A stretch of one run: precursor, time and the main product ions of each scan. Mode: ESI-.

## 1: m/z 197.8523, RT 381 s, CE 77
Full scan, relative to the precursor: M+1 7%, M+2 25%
peaks = [(45.9936, 4), (55.0192, 1), (61.9884, 100), (107.8795, 1), (197.8530, 2)]

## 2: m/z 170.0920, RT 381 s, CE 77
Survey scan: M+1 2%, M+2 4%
peaks = [(70.0423, 19), (72.0093, 69), (153.0658, 100), (170.0925, 66)]

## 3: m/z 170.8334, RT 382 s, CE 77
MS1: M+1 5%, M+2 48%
peaks = [(146.8169, 1), (170.8336, 100)]

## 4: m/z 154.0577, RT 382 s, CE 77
peaks = [(47.9995, 100), (105.0512, 2), (154.0582, 3)]

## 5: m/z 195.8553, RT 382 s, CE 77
peaks = [(44.4771, 1), (45.9936, 4), (50.4507, 1), (53.0993, 1), (59.4986, 1), (61.9885, 100), (105.4107, 1), (169.2769, 2), (195.8557, 5)]

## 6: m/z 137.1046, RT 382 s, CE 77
peaks = [(84.0274, 2), (137.1047, 100)]

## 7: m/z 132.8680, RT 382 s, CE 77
peaks = [(52.9361, 2), (76.0431, 2), (91.6265, 2), (103.5852, 2), (132.8681, 100)]

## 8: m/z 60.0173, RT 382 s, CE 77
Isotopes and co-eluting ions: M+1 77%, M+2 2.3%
peaks = [(60.0173, 100)]

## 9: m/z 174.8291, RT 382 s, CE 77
peaks = [(41.8039, 4), (46.5130, 4), (49.1687, 3), (83.7268, 4), (114.2019, 4), (174.8287, 100)]

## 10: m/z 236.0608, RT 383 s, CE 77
peaks = [(59.0139, 100), (154.0579, 31)]

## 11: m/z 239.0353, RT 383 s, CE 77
peaks = [(61.9886, 100), (81.9268, 10), (85.3929, 10), (89.0537, 10), (104.4782, 10), (105.2096, 9), (165.4247, 9)]

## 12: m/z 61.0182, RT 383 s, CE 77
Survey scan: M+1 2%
peaks = [(61.0182, 100)]

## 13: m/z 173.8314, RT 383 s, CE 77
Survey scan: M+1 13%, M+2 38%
peaks = [(41.0176, 23), (61.9886, 35), (78.9028, 21), (173.8317, 100)]

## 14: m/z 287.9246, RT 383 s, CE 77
peaks = [(59.0142, 40), (60.0575, 33), (154.0581, 32), (166.9836, 33), (211.2316, 29), (251.9473, 100)]

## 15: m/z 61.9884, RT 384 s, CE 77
peaks = [(45.9935, 7), (61.9885, 100)]

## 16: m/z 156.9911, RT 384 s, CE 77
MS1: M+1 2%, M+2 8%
peaks = [(40.0026, 6), (54.9098, 7), (59.0140, 100)]

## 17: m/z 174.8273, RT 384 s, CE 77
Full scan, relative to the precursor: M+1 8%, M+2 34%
peaks = [(40.4158, 2), (43.0858, 2), (46.6435, 2), (88.5134, 3), (126.4051, 2), (174.8286, 100)]

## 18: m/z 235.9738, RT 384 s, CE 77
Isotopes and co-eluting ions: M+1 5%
peaks = [(52.0966, 9), (59.0139, 100), (86.6950, 9), (95.9514, 9), (101.5578, 8), (152.6064, 9), (154.0578, 24), (168.6273, 8)]

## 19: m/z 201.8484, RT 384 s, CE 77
peaks = [(47.9683, 4), (59.0139, 49), (60.0174, 5), (61.9885, 100), (77.0246, 5)]

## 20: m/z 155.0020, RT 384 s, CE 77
peaks = [(48.9989, 100), (76.7894, 49), (87.6055, 52)]

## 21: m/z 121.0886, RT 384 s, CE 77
peaks = [(46.5281, 9), (50.1551, 8), (53.1481, 8), (56.0031, 7), (61.6666, 8), (64.0980, 7), (80.3943, 8), (121.0888, 100)]

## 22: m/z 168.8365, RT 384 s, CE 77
peaks = [(98.3215, 1), (164.0325, 1), (168.8365, 100)]

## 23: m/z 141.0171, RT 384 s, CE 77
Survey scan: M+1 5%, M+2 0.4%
peaks = [(59.0139, 100)]

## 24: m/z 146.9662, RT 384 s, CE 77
peaks = [(45.9936, 4), (61.9885, 100)]

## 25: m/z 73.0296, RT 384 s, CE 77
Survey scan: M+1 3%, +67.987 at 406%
peaks = [(50.9519, 5), (73.0297, 100)]

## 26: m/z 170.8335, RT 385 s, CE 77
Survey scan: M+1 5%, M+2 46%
peaks = [(40.0170, 1), (45.0494, 1), (170.8336, 100)]

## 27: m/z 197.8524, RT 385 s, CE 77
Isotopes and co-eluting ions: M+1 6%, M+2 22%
peaks = [(45.9936, 4), (61.9885, 100), (81.9823, 1), (82.9414, 1), (197.8522, 2)]

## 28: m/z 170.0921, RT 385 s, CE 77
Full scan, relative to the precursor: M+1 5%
peaks = [(45.9816, 17), (52.9127, 14), (72.0093, 52), (153.0657, 100), (170.0919, 49)]

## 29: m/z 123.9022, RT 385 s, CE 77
peaks = [(51.8767, 6), (59.5770, 8), (123.9022, 100)]

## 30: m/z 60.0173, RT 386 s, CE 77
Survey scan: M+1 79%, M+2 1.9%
peaks = [(60.0173, 100)]

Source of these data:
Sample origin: Escherichia coli
Acquired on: Thermo Orbitrap Exploris 240
Strain: clinical isolate
Material: bacterial cell pellet
Dose: 4x MIC
Time: 4 h
Study: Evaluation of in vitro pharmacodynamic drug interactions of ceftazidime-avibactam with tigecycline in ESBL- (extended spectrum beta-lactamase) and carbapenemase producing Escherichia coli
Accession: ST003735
